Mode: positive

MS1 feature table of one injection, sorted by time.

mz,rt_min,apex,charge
707.485,15.75,1.6e1,-
630.591,15.76,5.8e1,-
593.559,15.76,5.7e1,-
607.585,15.76,4.8e1,-
647.623,15.76,3.9e1,-
542.540,15.76,3.5e1,-
223.987,15.76,3.3e1,-
142.984,15.76,3.1e1,-
509.478,15.76,2.6e1,-
716.693,15.76,2.5e1,-
129.988,15.76,1.1e1,-
539.533,15.77,4.6e1,-
243.879,15.77,4.0e1,-
569.575,15.77,3.6e1,-
549.515,15.77,3.4e1,-
544.467,15.77,3.1e1,-
654.586,15.77,2.8e1,-
615.552,15.77,2.4e1,-
645.606,15.77,2.4e1,-
103.951,15.77,1.6e1,-
117.959,15.77,1.2e1,-
650.648,15.78,6.4e1,-
563.527,15.78,4.4e1,-
555.566,15.78,4.1e1,-
226.951,15.78,3.5e1,-
413.272,15.78,2.9e1,-
531.432,15.78,2.6e1,-
599.407,15.78,1.6e1,-
265.960,15.78,1.2e1,-
624.629,15.79,6.1e1,1
567.557,15.79,5.1e1,-
595.580,15.79,4.8e1,-
498.496,15.79,4.7e1,-
686.633,15.79,3.6e1,-
690.696,15.79,3.3e1,-
718.704,15.79,3.1e1,-
504.455,15.79,1.9e1,-
341.257,15.79,1.9e1,-
407.329,15.80,5.5e1,-
485.338,15.80,3.0e1,-
670.601,15.80,2.8e1,-
714.682,15.80,2.5e1,-
105.952,15.80,1.0e1,-
520.475,15.80,6.0e1,-
512.503,15.80,5.4e1,-
605.578,15.80,5.4e1,-
638.646,15.80,5.1e1,-
674.643,15.80,4.5e1,-
556.568,15.80,4.0e1,-
714.662,15.80,2.1e1,-
600.529,15.81,4.6e1,-
468.445,15.81,2.8e1,-
659.626,15.81,2.5e1,-
712.660,15.81,2.1e1,-
660.639,15.82,6.1e1,-
690.672,15.82,4.5e1,-
395.215,15.82,4.4e1,-
665.663,15.82,3.5e1,-
688.671,15.82,3.2e1,-
138.969,15.82,1.9e1,-
454.432,15.82,1.8e1,-
399.294,15.82,1.7e1,-
653.673,15.83,2.1e1,-
659.614,15.83,2.0e1,-
664.655,15.84,4.7e1,-
672.635,15.84,3.9e1,-
589.550,15.84,3.6e1,-
583.585,15.84,3.2e1,-
521.473,15.84,2.9e1,-
486.257,15.84,2.5e1,-
579.556,15.85,6.3e1,-
1006.567,15.85,3.8e1,-
700.646,15.85,3.7e1,1
527.522,15.85,3.2e1,-
677.651,15.85,3.0e1,-
691.681,15.85,2.4e1,-
545.469,15.85,2.0e1,-
490.436,15.85,1.9e1,-
560.514,15.86,5.5e1,-
549.511,15.86,4.6e1,-
586.528,15.86,4.3e1,-
514.526,15.86,3.4e1,-
601.546,15.86,2.8e1,-
718.681,15.86,2.4e1,-
671.613,15.86,1.7e1,-
485.483,15.86,1.3e1,-
623.612,15.86,4.1e1,-
871.496,15.86,3.7e1,-
649.626,15.86,3.2e1,-
692.680,15.86,3.1e1,-
413.277,15.86,2.7e1,-
934.640,15.86,2.6e1,-
945.518,15.86,2.3e1,-
138.973,15.86,2.0e1,-
905.485,15.86,1.6e1,-
408.324,15.86,1.2e1,-
171.145,15.86,1.1e1,-
1005.562,15.87,6.1e1,-
482.458,15.87,5.0e1,-
614.554,15.87,4.9e1,-
658.607,15.87,4.4e1,-
911.512,15.87,4.1e1,-
631.597,15.87,3.4e1,-
637.628,15.87,3.4e1,-
223.985,15.87,3.2e1,-
728.695,15.87,2.1e1,-
1005.546,15.88,6.3e1,-
612.619,15.88,2.9e1,-
470.449,15.88,2.6e1,-
545.457,15.88,1.7e1,-
306.893,15.88,1.4e1,-
638.632,15.89,5.2e1,-
546.486,15.89,5.2e1,-
609.597,15.89,5.1e1,-
186.975,15.89,4.2e1,-
716.684,15.89,3.3e1,-
535.498,15.89,3.1e1,-
499.492,15.89,2.1e1,-
718.718,15.89,2.1e1,-
313.236,15.89,1.9e1,-
600.541,15.90,5.3e1,-
630.589,15.90,5.2e1,-
143.065,15.90,3.4e1,-
629.567,15.90,2.7e1,-
571.477,15.90,1.6e1,-
338.334,15.91,5.7e1,-
619.586,15.91,5.1e1,-
651.642,15.91,4.0e1,-
532.473,15.91,3.9e1,-
243.884,15.91,3.0e1,-
696.635,15.91,2.8e1,-
657.613,15.91,1.9e1,-
496.472,15.91,5.8e1,-
605.570,15.91,5.4e1,-
498.500,15.91,4.9e1,-
589.535,15.91,3.9e1,-
575.522,15.91,3.2e1,-
698.643,15.91,2.4e1,-
912.508,15.91,1.5e1,-
607.576,15.92,4.9e1,-
498.483,15.92,4.4e1,-
689.663,15.92,2.6e1,-
486.487,15.92,2.2e1,-
520.473,15.93,6.3e1,-
660.625,15.93,5.5e1,-
584.603,15.93,3.3e1,-
666.669,15.93,3.2e1,-
103.955,15.93,2.6e1,-
504.439,15.93,2.2e1,-
560.503,15.94,5.8e1,-
690.671,15.94,4.2e1,-
597.598,15.94,3.8e1,-
537.502,15.94,3.4e1,-
484.472,15.94,3.2e1,-
528.539,15.94,3.1e1,-
738.677,15.94,2.0e1,-
722.710,15.94,1.5e1,-
583.598,15.95,4.4e1,-
619.596,15.95,4.2e1,-
601.532,15.95,3.0e1,-
485.339,15.95,2.6e1,-
703.685,15.95,1.9e1,-
443.324,15.95,1.9e1,-
546.495,15.96,6.1e1,-
813.495,15.96,3.9e1,-
492.440,15.96,2.7e1,-
466.414,15.96,2.4e1,-
500.501,15.96,1.8e1,-
712.637,15.96,1.5e1,-
644.599,15.97,5.3e1,-
658.617,15.97,4.8e1,-
525.509,15.97,4.2e1,-
631.580,15.97,3.8e1,-
649.640,15.97,3.6e1,-
667.658,15.97,2.3e1,-
223.985,15.97,2.3e1,-
362.923,15.97,2.1e1,-
553.546,15.97,5.5e1,-
441.317,15.97,4.9e1,-
506.458,15.97,3.7e1,-
814.488,15.97,2.1e1,-
490.425,15.97,1.9e1,-
371.276,15.97,1.0e1,-
565.542,15.98,5.4e1,-
635.610,15.98,4.2e1,-
657.606,15.98,2.0e1,-
487.352,15.99,1.7e1,-
658.607,16.00,4.9e1,1
561.518,16.00,2.7e1,-
732.711,16.00,1.9e1,-
746.737,16.00,1.6e1,-
663.435,16.00,1.4e1,-
642.576,16.01,4.2e1,1
615.554,16.01,3.8e1,-
700.649,16.01,3.0e1,-
680.692,16.01,2.5e1,-
452.421,16.01,1.4e1,-
664.661,16.02,6.0e1,-
567.557,16.02,5.8e1,-
397.289,16.02,4.0e1,-
494.459,16.02,3.9e1,-
660.628,16.02,6.1e1,-
617.570,16.02,4.6e1,-
471.327,16.02,2.1e1,-
655.594,16.02,2.0e1,-
170.090,16.02,1.7e1,-
581.580,16.03,6.0e1,-
674.645,16.03,5.8e1,-
652.648,16.03,4.5e1,-
413.266,16.03,3.1e1,-
625.622,16.03,3.0e1,-
712.648,16.03,3.0e1,-
102.087,16.03,1.5e1,-
699.630,16.03,1.5e1,-
619.579,16.04,4.4e1,-
158.961,16.04,4.2e1,-
514.515,16.04,2.5e1,-
499.480,16.04,1.8e1,-
609.608,16.05,4.7e1,-
677.658,16.05,3.1e1,-
679.678,16.05,2.4e1,-
702.862,16.05,1.3e1,-
595.590,16.06,5.6e1,-
542.546,16.06,3.3e1,-
640.575,16.06,3.1e1,-
547.488,16.06,2.5e1,-
521.479,16.06,2.2e1,-
745.715,16.06,1.4e1,-
115.967,16.06,1.0e1,-
635.618,16.07,4.8e1,-
338.338,16.07,4.5e1,-
539.522,16.07,4.2e1,-
511.486,16.07,3.0e1,-
472.456,16.07,1.2e1,-
157.081,16.08,6.4e1,-
581.567,16.08,5.9e1,-
158.965,16.08,5.4e1,-
553.544,16.08,4.7e1,-
649.628,16.08,4.2e1,-
642.588,16.08,4.2e1,-
631.588,16.08,3.5e1,-
103.955,16.08,2.8e1,-
716.691,16.08,2.5e1,-
145.951,16.08,2.2e1,-
500.497,16.08,2.0e1,-
545.489,16.08,1.7e1,-
902.722,16.08,1.3e1,-
614.550,16.08,5.2e1,-
508.479,16.08,5.1e1,-
140.996,16.08,4.7e1,-
623.621,16.08,3.7e1,-
561.509,16.08,3.1e1,-
691.676,16.08,2.3e1,-
129.988,16.08,1.5e1,-
672.643,16.09,3.5e1,-
702.667,16.09,3.5e1,-
629.563,16.09,3.0e1,-
674.654,16.10,5.0e1,-
534.488,16.10,5.0e1,-
496.481,16.10,4.5e1,-
686.642,16.10,4.2e1,-
362.920,16.10,3.0e1,-
513.510,16.10,2.9e1,-
472.473,16.10,1.6e1,-
504.442,16.10,1.5e1,-
341.262,16.10,1.4e1,-
469.451,16.10,1.4e1,-
101.504,16.10,1.1e1,-
102.125,16.10,9.1e0,-
646.610,16.11,5.4e1,-
577.527,16.11,4.1e1,-
563.524,16.12,4.5e1,-
675.648,16.12,2.7e1,-
497.474,16.12,2.1e1,-
603.402,16.12,1.1e1,-
678.669,16.13,4.6e1,-
672.626,16.13,4.3e1,-
556.565,16.13,4.0e1,-
584.586,16.13,3.5e1,-
663.642,16.13,3.4e1,-
112.515,16.13,2.0e1,-
603.561,16.13,3.6e1,-
670.622,16.13,3.4e1,-
541.540,16.13,3.3e1,-
589.547,16.13,3.1e1,-
542.553,16.13,3.1e1,-
570.581,16.13,2.9e1,-
383.320,16.13,1.6e1,-
902.703,16.13,1.4e1,-
110.015,16.13,1.1e1,-
553.540,16.14,4.2e1,-
532.469,16.14,4.0e1,-
482.457,16.14,3.1e1,-
518.463,16.14,3.0e1,-
615.555,16.14,2.7e1,-
700.657,16.14,2.4e1,-
574.528,16.15,6.2e1,-
567.549,16.15,5.5e1,-
498.489,16.15,4.5e1,-
520.476,16.15,4.3e1,-
665.668,16.15,3.7e1,-
521.472,16.15,2.9e1,-
693.682,16.15,2.0e1,-
939.558,16.15,1.9e1,-
326.872,16.15,1.6e1,-
142.989,16.15,1.6e1,-
115.964,16.15,1.0e1,-
673.881,16.15,9.1e0,-
630.580,16.16,6.4e1,-
601.542,16.16,2.5e1,-
397.294,16.16,2.5e1,-
186.975,16.16,2.4e1,-
534.492,16.17,5.7e1,1
546.489,16.17,5.1e1,-
652.666,16.17,4.7e1,-
666.667,16.17,4.3e1,-
688.656,16.17,3.9e1,-
586.515,16.17,3.8e1,-
141.979,16.17,3.4e1,-
142.983,16.17,1.7e1,-
607.583,16.18,5.6e1,-
572.493,16.18,4.2e1,-
555.556,16.18,3.9e1,-
527.522,16.18,3.1e1,-
490.423,16.18,1.5e1,-
600.539,16.18,4.4e1,-
685.627,16.18,2.7e1,-
443.328,16.18,2.1e1,-
171.146,16.18,1.0e1,-
638.630,16.19,5.3e1,-
265.959,16.19,3.9e1,-
484.470,16.19,2.7e1,-
671.640,16.19,1.3e1,-
644.594,16.20,6.0e1,-
614.550,16.20,5.2e1,-
546.482,16.20,4.9e1,-
664.656,16.20,4.7e1,-
623.620,16.20,4.2e1,-
597.610,16.20,3.5e1,-
626.534,16.20,3.4e1,-
675.634,16.20,2.7e1,-
613.540,16.20,2.5e1,-
579.564,16.21,4.3e1,-
341.259,16.21,2.4e1,-
495.459,16.21,2.2e1,-
313.231,16.21,2.1e1,-
516.438,16.21,1.3e1,-
676.648,16.22,5.0e1,-
591.559,16.22,4.9e1,-
496.484,16.22,4.5e1,-
362.921,16.22,3.2e1,-
493.442,16.22,1.0e1,-
600.530,16.23,5.1e1,-
642.591,16.23,4.1e1,-
671.593,16.23,2.1e1,-
746.755,16.23,1.1e1,-
525.511,16.24,3.5e1,-
704.672,16.24,2.9e1,-
677.668,16.24,2.7e1,-
675.657,16.24,2.7e1,-
601.395,16.24,2.1e1,-
523.499,16.24,3.2e1,-
661.623,16.24,2.9e1,-
170.094,16.24,1.4e1,-
557.458,16.24,1.2e1,-
565.543,16.25,5.3e1,-
537.506,16.25,3.6e1,-
702.684,16.25,3.3e1,-
492.447,16.25,2.3e1,-
612.613,16.25,2.3e1,-
471.324,16.25,2.0e1,-
628.571,16.26,5.1e1,-
556.563,16.26,4.0e1,-
583.581,16.26,3.7e1,-
651.638,16.26,3.5e1,-
584.595,16.26,3.3e1,-
625.631,16.26,3.1e1,-
659.602,16.26,3.0e1,-
528.549,16.26,2.7e1,-
357.257,16.26,1.4e1,-
504.439,16.26,1.4e1,-
458.464,16.26,1.2e1,-
662.642,16.27,6.4e1,-
567.559,16.27,4.9e1,-
496.475,16.27,4.3e1,-
686.656,16.27,3.7e1,-
684.632,16.27,2.8e1,-
513.503,16.27,2.7e1,-
512.509,16.28,5.4e1,-
553.537,16.28,4.1e1,-
639.649,16.28,2.9e1,-
782.538,16.28,2.8e1,-
158.963,16.29,5.6e1,-
674.635,16.29,4.8e1,-
566.877,16.29,3.0e1,-
598.612,16.29,3.0e1,-
700.641,16.29,2.8e1,-
143.067,16.29,2.8e1,-
748.727,16.29,1.9e1,-
676.655,16.30,5.7e1,-
